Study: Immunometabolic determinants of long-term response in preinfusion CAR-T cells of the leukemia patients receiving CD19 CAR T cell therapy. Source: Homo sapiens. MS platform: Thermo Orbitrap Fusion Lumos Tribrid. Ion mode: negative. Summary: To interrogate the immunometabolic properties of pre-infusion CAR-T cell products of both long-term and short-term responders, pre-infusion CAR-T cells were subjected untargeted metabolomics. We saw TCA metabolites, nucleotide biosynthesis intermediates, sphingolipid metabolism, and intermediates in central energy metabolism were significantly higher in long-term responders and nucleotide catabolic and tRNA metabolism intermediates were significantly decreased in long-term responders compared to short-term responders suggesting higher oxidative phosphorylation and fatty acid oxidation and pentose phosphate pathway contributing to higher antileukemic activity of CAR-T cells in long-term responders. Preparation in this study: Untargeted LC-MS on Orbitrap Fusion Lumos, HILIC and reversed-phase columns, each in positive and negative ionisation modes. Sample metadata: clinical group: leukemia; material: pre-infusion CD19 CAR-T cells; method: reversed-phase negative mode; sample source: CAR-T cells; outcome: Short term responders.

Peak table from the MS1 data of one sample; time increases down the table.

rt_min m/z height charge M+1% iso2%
8.21 395.0328 1.2e5 - - -
8.21 460.9868 1.0e5 - - -
8.21 553.0508 8.1e4 - - -
8.21 161.0459 7.1e4 - - -
8.22 465.0183 3.7e5 - - -
8.22 372.9918 3.5e5 - - -
8.22 413.0055 3.3e5 - - -
8.22 452.9990 3.2e5 - - -
8.22 421.0121 3.2e5 - - -
8.22 449.0239 3.0e5 - - -
8.22 286.9937 2.7e5 - - -
8.22 404.9989 2.6e5 - - -
8.22 439.0204 2.6e5 - - -
8.22 387.0078 2.5e5 - - -
8.22 467.0342 2.3e5 - - -
8.22 461.0245 2.1e5 - - -
8.22 202.1226 1.9e5 - - -
8.22 539.0348 1.7e5 - - -
8.22 531.0473 1.1e5 - - -
8.22 581.0061 1.1e5 - - -
8.22 404.9807 1.0e5 - - -
8.22 885.5524 9.9e4 - - -
8.22 472.9867 8.4e4 - - -
8.22 748.5706 8.3e4 - - -
8.22 205.0091 8.0e4 - - -
8.23 451.0026 3.2e5 - - -
8.23 479.0342 2.3e5 - - -
8.23 344.9802 5.6e4 - - -
8.24 471.0272 1.8e5 - - -
8.24 536.9996 7.8e4 - - -
8.24 166.9938 7.1e4 - - -
8.25 655.1496 3.2e5 - - -
8.25 441.0181 2.2e5 - - -
8.25 481.0501 1.0e5 - - -
8.25 244.9845 8.5e4 - - -
8.25 178.9940 8.1e4 - - -
8.26 463.0027 2.3e5 - - -
8.26 459.0276 1.9e5 - - -
8.26 465.0368 1.2e5 - - -
8.26 609.0387 8.2e4 - - -
8.26 447.0459 6.4e4 - - -
8.27 444.9931 2.0e5 - - -
8.27 435.0452 7.7e4 - - -
8.28 469.0301 4.1e5 - - -
8.28 411.0081 3.0e5 - - -
8.28 419.0142 3.0e5 - - -
8.28 457.0116 2.9e5 - - -
8.28 282.9816 2.0e5 - - -
8.28 446.9896 1.6e5 - - -
8.28 473.0433 1.2e5 - - -
8.28 202.1299 1.0e5 - - -
8.28 565.0322 7.5e4 - - -
8.28 425.0423 7.2e4 - - -
8.28 826.5620 6.9e4 - - -
8.29 456.0179 6.8e4 - - -
8.30 201.0731 1.1e5 - - -
8.30 627.0292 8.3e4 - - -
8.31 499.0210 2.3e5 - - -
8.31 376.9860 2.2e5 - - -
8.31 420.9929 2.1e5 - - -
8.31 491.0342 1.6e5 - - -
8.31 495.0461 1.4e5 - - -
8.31 474.9831 9.4e4 - - -
8.32 202.1056 3.5e5 - - -
8.32 437.0049 3.0e5 - - -
8.32 202.1119 2.9e5 - - -
8.32 479.0150 2.7e5 - - -
8.32 497.0055 2.4e5 - - -
8.32 436.9870 1.6e5 - - -
8.32 407.0332 1.4e5 - - -
8.32 506.9895 1.3e5 - - -
8.32 555.0286 1.2e5 - - -
8.32 605.0254 1.1e5 - - -
8.32 129.0197 9.3e4 - - -
8.32 505.0497 8.8e4 - - -
8.32 609.0185 8.1e4 - - -
8.32 111.0202 6.0e4 - - -
8.33 438.9837 1.0e5 - - -
8.34 808.2857 1.4e5 - - -
8.34 486.9838 9.6e4 - - -
8.35 467.0144 2.9e5 - - -
8.35 456.9931 1.9e5 - - -
8.35 515.0521 1.6e5 - - -
8.35 477.0378 1.3e5 - - -
8.35 450.9833 1.2e5 - - -
8.35 202.1438 8.8e4 - - -
8.35 255.0057 7.1e4 - - -
8.36 408.9924 3.0e5 - - -
8.36 509.0053 2.3e5 - - -
8.36 201.9993 2.0e5 - - -
8.36 202.1151 2.0e5 - - -
8.36 547.0023 1.7e5 - - -
8.36 192.9297 1.5e5 - - -
8.36 538.9960 1.3e5 - - -
8.36 402.9837 1.3e5 - - -
8.36 202.1568 1.1e5 - - -
8.36 459.0458 8.4e4 - - -
8.36 187.9422 8.2e4 - - -
8.36 489.0182 2.3e5 - - -
8.36 643.0409 9.1e4 - - -
8.36 575.0346 8.9e4 - - -
8.36 129.9367 8.8e4 - - -
8.37 422.9900 1.4e5 - - -
8.37 250.9954 9.2e4 - - -
8.37 609.0388 8.7e4 - - -
8.37 528.9928 7.4e4 - - -
8.37 488.0241 6.7e4 - - -
8.38 416.9991 3.2e5 - - -
8.38 485.0052 2.9e5 - - -
8.38 451.0208 2.7e5 - - -
8.38 285.2076 2.2e5 - - -
8.38 517.0114 2.2e5 - - -
8.38 511.0407 2.2e5 - - -
8.38 495.0285 2.1e5 - - -
8.38 535.0220 2.0e5 - - -
8.38 521.0245 2.0e5 - - -
8.38 478.9959 2.0e5 - - -
8.38 483.0274 1.7e5 - - -
8.38 557.0249 1.6e5 - - -
8.38 463.0401 1.6e5 - - -
8.38 470.9894 1.6e5 - - -
8.38 599.0354 1.5e5 - - -
8.38 515.0335 1.5e5 - - -
8.38 514.9959 1.5e5 - - -
8.38 489.0373 1.3e5 - - -
8.38 494.9897 1.2e5 - - -
8.38 631.0422 1.2e5 - - -
8.38 428.9809 1.1e5 - - -
8.38 537.0377 1.1e5 - - -
8.38 344.9799 1.0e5 - - -
8.38 557.0631 8.7e4 - - -
8.38 831.5967 8.7e4 - - -
8.38 503.0527 8.0e4 - - -
8.38 635.0148 7.2e4 - - -
8.39 492.9930 1.2e5 - - -
8.39 517.0493 7.5e4 - - -
8.39 545.0629 6.9e4 - - -
8.40 595.0411 9.9e4 - - -
8.41 535.0403 1.2e5 - - -
8.41 507.0464 1.0e5 - - -
8.42 499.0408 1.7e5 - - -
8.43 253.0835 1.9e5 - - -
8.43 541.0312 1.7e5 - - -
8.43 505.0312 1.5e5 - - -
8.43 553.0312 1.3e5 - - -
8.43 209.0032 8.2e4 - - -
8.43 331.0198 6.0e4 - - -
8.44 573.0378 1.1e5 - - -
8.44 595.0215 9.5e4 - - -
8.45 527.0525 1.1e5 - - -
8.45 603.0286 1.0e5 - - -
8.46 202.1088 3.7e5 - - -
8.46 468.9928 1.8e5 - - -
8.46 434.9898 1.8e5 - - -
8.46 222.0778 1.4e5 - - -
8.46 458.9898 1.4e5 - - -
8.46 593.0447 1.4e5 - - -
8.46 325.1848 1.1e5 - - -
8.46 625.0519 1.1e5 - - -
8.46 603.0085 1.1e5 - - -
8.46 471.0470 9.9e4 - - -
8.46 563.0536 9.4e4 - - -
8.46 245.0044 8.3e4 - - -
8.46 569.0450 6.3e4 - - -
8.47 449.0058 3.0e5 - - -
8.47 495.0088 2.5e5 - - -
8.47 537.0183 2.3e5 - - -
8.47 569.0243 1.9e5 - - -
8.47 410.9899 1.7e5 - - -
8.47 561.0179 1.6e5 - - -
8.47 484.9863 1.2e5 - - -
8.47 621.0389 1.1e5 - - -
8.47 289.0111 9.5e4 - - -
8.48 487.0208 3.8e5 - - -
8.48 808.3125 3.5e5 - - -
8.48 440.9988 3.4e5 - - -
8.48 519.0271 3.3e5 - - -
8.48 493.0119 3.1e5 - - -
8.48 483.0089 3.0e5 - - -
8.48 428.9989 2.9e5 - - -
8.48 418.9965 2.8e5 - - -
8.48 430.9960 2.7e5 - - -
8.48 469.0115 2.7e5 - - -
8.48 464.9990 2.7e5 - - -
8.48 511.0210 2.6e5 - - -
8.48 481.0125 2.6e5 - - -
8.48 775.5987 2.6e5 - - -
8.48 461.0055 2.6e5 - - -
8.48 454.9958 2.5e5 - - -
8.48 828.5770 2.5e5 - - -
8.48 531.0274 2.4e5 - - -
8.48 490.9957 2.4e5 - - -
8.48 481.0304 2.4e5 - - -
8.48 485.0249 2.4e5 - - -
8.48 515.0153 2.3e5 - - -
8.48 521.0059 2.3e5 - - -
8.48 533.0430 2.3e5 - - -
8.48 547.0217 2.3e5 - - -
8.48 488.9992 2.2e5 - - -
8.48 509.0247 2.2e5 - - -
8.48 476.9991 2.2e5 - - -
8.48 202.0320 2.1e5 - - -
8.48 466.9960 2.1e5 - - -
8.48 585.0185 2.1e5 - - -
8.48 507.0088 2.1e5 - - -
8.48 487.0021 2.1e5 - - -
8.48 830.5925 2.0e5 1 49 -
8.48 457.0307 2.0e5 - - -
8.48 747.5673 2.0e5 1 46 -
8.48 539.0156 2.0e5 - - -
8.48 523.0023 1.9e5 - - -
8.48 493.0305 1.9e5 - - -
8.48 543.0280 1.9e5 - - -
8.48 523.0214 1.8e5 - - -
8.48 563.0340 1.8e5 - - -
8.48 545.0248 1.8e5 - - -
8.48 541.0124 1.8e5 - - -
8.48 482.9897 1.6e5 - - -
8.48 742.5410 1.6e5 - - -
8.48 543.0088 1.6e5 - - -
8.48 480.9931 1.6e5 - - -
8.48 617.0250 1.5e5 - - -
8.48 599.0145 1.5e5 - - -
8.48 571.0216 1.5e5 - - -
8.48 579.0082 1.4e5 - - -
8.48 390.9832 1.4e5 - - -
8.48 524.9996 1.4e5 - - -
8.48 583.0020 1.3e5 - - -
8.48 557.0053 1.3e5 - - -
8.48 826.5619 1.3e5 - - -
8.48 201.9079 1.3e5 - - -
8.48 611.0138 1.2e5 - - -
8.48 364.9855 1.2e5 - - -
8.48 497.0615 1.2e5 - - -
8.48 605.0250 1.1e5 - - -
8.48 647.0531 1.1e5 - - -
8.48 319.0196 9.4e4 - - -
8.48 595.0018 8.6e4 - - -
8.48 503.0523 8.3e4 - - -
8.48 513.0565 8.1e4 - - -
8.48 498.9836 7.8e4 - - -
8.48 353.0239 7.4e4 - - -
8.48 393.0356 7.0e4 - - -
8.48 553.0508 6.7e4 - - -
8.49 473.0051 3.6e5 - - -
8.49 529.0312 2.5e5 - - -
8.49 529.0117 2.4e5 - - -
8.49 491.0150 2.4e5 - - -
8.49 503.0154 2.4e5 - - -
8.49 549.0180 2.3e5 - - -
8.49 500.9995 2.2e5 - - -
8.49 475.0022 1.9e5 - - -
8.49 553.0125 1.9e5 - - -
8.49 502.9959 1.8e5 - - -
8.49 527.0350 1.6e5 - - -
8.49 549.0380 1.5e5 - - -
8.49 551.0151 1.5e5 - - -
8.49 525.0372 1.4e5 - - -
8.49 639.0290 1.3e5 - - -
8.49 629.0251 1.3e5 - - -
8.49 555.0473 1.1e5 - - -
8.49 565.0312 1.0e5 - - -
8.49 462.9841 8.9e4 - - -
8.49 579.0660 8.0e4 - - -
8.49 255.0060 7.9e4 - - -
8.49 416.9812 7.2e4 - - -
8.50 521.0442 1.0e5 - - -
8.51 291.1608 3.9e5 - - -
8.51 501.0366 2.9e5 - - -
8.51 499.0030 1.8e5 - - -
8.51 571.0408 1.1e5 - - -
8.51 528.9925 9.7e4 - - -
8.51 679.0225 9.7e4 - - -
8.51 229.0096 8.9e4 - - -
8.51 505.0117 3.0e5 - - -
8.51 559.0215 2.2e5 - - -
8.51 517.0313 2.1e5 - - -
8.51 525.0183 2.0e5 - - -
8.51 808.2859 1.9e5 - - -
8.51 512.9992 1.8e5 - - -
8.51 543.0472 1.8e5 - - -
8.51 581.0248 1.6e5 - - -
8.51 577.0324 1.5e5 - - -
8.51 591.0284 1.4e5 - - -
8.51 575.0543 1.3e5 - - -
8.51 885.5521 1.2e5 - - -
8.51 641.0247 1.2e5 - - -
8.51 645.0385 1.1e5 - - -
8.51 593.0246 1.1e5 - - -
8.51 497.0428 1.1e5 - - -
8.51 414.9839 9.9e4 - - -
8.51 380.9801 9.7e4 - - -
8.51 776.6025 9.7e4 - - -
8.51 190.9942 9.7e4 - - -
8.51 212.9978 9.3e4 - - -
8.51 256.9850 8.7e4 - - -
8.51 519.0470 8.2e4 - - -
8.51 392.9802 8.1e4 - - -
8.51 856.6050 7.8e4 - - -
8.51 383.0320 6.5e4 - - -
8.52 201.3519 3.1e5 - - -
8.52 202.8096 3.1e5 - - -
8.52 561.0374 1.9e5 - - -
8.52 607.0223 1.1e5 - - -
8.52 236.9964 9.8e4 - - -
8.52 675.0487 9.2e4 - - -
8.52 130.9930 6.6e4 - - -
8.53 477.0182 2.7e5 - - -
8.53 513.0187 2.2e5 - - -
8.53 501.0184 2.0e5 - - -
8.53 579.0283 1.9e5 - - -
8.53 555.0083 1.8e5 - - -
8.53 567.0082 1.8e5 - - -
8.53 545.0059 1.8e5 - - -
8.53 533.0244 1.5e5 - - -
8.53 547.0593 1.3e5 - - -
8.53 378.9839 1.2e5 - - -
8.53 426.9837 1.1e5 - - -
8.53 649.0319 1.1e5 - - -
8.53 560.9987 9.9e4 - - -
8.53 635.0143 9.6e4 - - -
8.53 529.0681 9.3e4 - - -
8.53 542.9898 8.9e4 - - -
8.53 520.9859 8.8e4 - - -
8.55 535.0020 1.5e5 - - -
8.55 559.0020 1.4e5 - - -
8.55 571.0021 1.2e5 - - -
8.55 613.0312 1.1e5 - - -
8.55 625.0515 9.3e4 - - -
8.55 129.9367 8.2e4 - - -
8.55 452.9813 6.3e4 - - -
8.55 524.2793 1.1e5 - - -
8.55 267.0069 8.9e4 - - -
8.56 587.0148 1.7e5 - - -
8.56 215.1659 9.9e4 - - -
8.57 565.0119 2.1e5 - - -
8.57 565.0495 1.7e5 - - -
8.57 577.0120 1.6e5 - - -
8.57 581.0446 1.3e5 - - -
8.57 589.0318 1.3e5 - - -
8.57 665.0441 1.3e5 - - -
8.57 504.9930 1.3e5 - - -
8.57 603.0285 1.3e5 - - -
8.57 545.0437 1.3e5 - - -
8.57 146.9237 1.2e5 - - -
8.57 173.9264 1.2e5 - - -
8.57 516.9932 1.1e5 - - -
8.57 194.9250 1.0e5 - - -
8.57 615.0472 1.0e5 - - -
8.57 591.0082 9.9e4 - - -
8.57 548.9991 9.7e4 - - -
8.57 255.0061 7.6e4 - - -
8.57 498.9832 5.8e4 - - -
8.58 565.0310 7.6e4 - - -
8.59 229.1810 1.4e5 - - -
8.59 404.9804 9.0e4 - - -
8.59 496.9871 8.6e4 - - -
8.59 238.9949 8.4e4 - - -
8.59 209.0032 7.8e4 - - -
8.59 671.0382 6.9e4 - - -
8.60 202.1295 1.4e5 - - -
8.60 569.0049 1.2e5 - - -
8.60 540.9926 9.2e4 - - -
8.60 178.9940 8.7e4 - - -
8.60 552.9922 8.6e4 - - -
8.60 250.9955 7.4e4 - - -
8.60 129.0197 6.6e4 - - -
8.60 395.0326 6.1e4 - - -
8.61 587.0347 8.9e4 - - -
8.61 208.9838 8.2e4 - - -
8.61 679.0590 7.1e4 - - -
8.61 433.0478 6.9e4 - - -
8.61 131.0352 6.4e4 - - -
8.62 500.2791 2.8e5 - - -
8.62 551.0339 2.2e5 - - -
8.62 519.0088 1.9e5 - - -
8.62 567.0283 1.9e5 - - -
8.62 609.0182 1.6e5 - - -
8.62 627.0471 9.6e4 - - -
8.62 555.0468 7.6e4 - - -
8.62 605.0447 7.5e4 - - -
8.62 541.0504 7.3e4 - - -
8.62 465.0549 6.3e4 - - -
8.63 397.0299 8.4e4 - - -
8.63 585.0380 7.2e4 - - -
8.64 667.0237 1.1e5 - - -
8.64 647.0157 9.3e4 - - -
8.64 584.9983 8.6e4 - - -
8.65 178.2936 2.5e5 - - -
8.65 623.0353 9.6e4 - - -
8.66 573.0187 1.3e5 - - -
8.66 617.0043 9.3e4 - - -
8.66 593.0044 9.2e4 - - -
8.66 579.0653 7.7e4 - - -
8.66 757.0492 7.1e4 - - -
8.67 111.0202 6.1e4 - - -
8.68 201.3521 2.9e5 - - -
8.68 339.2007 1.8e5 - - -
8.68 808.2857 1.7e5 - - -
8.68 615.0083 1.4e5 - - -
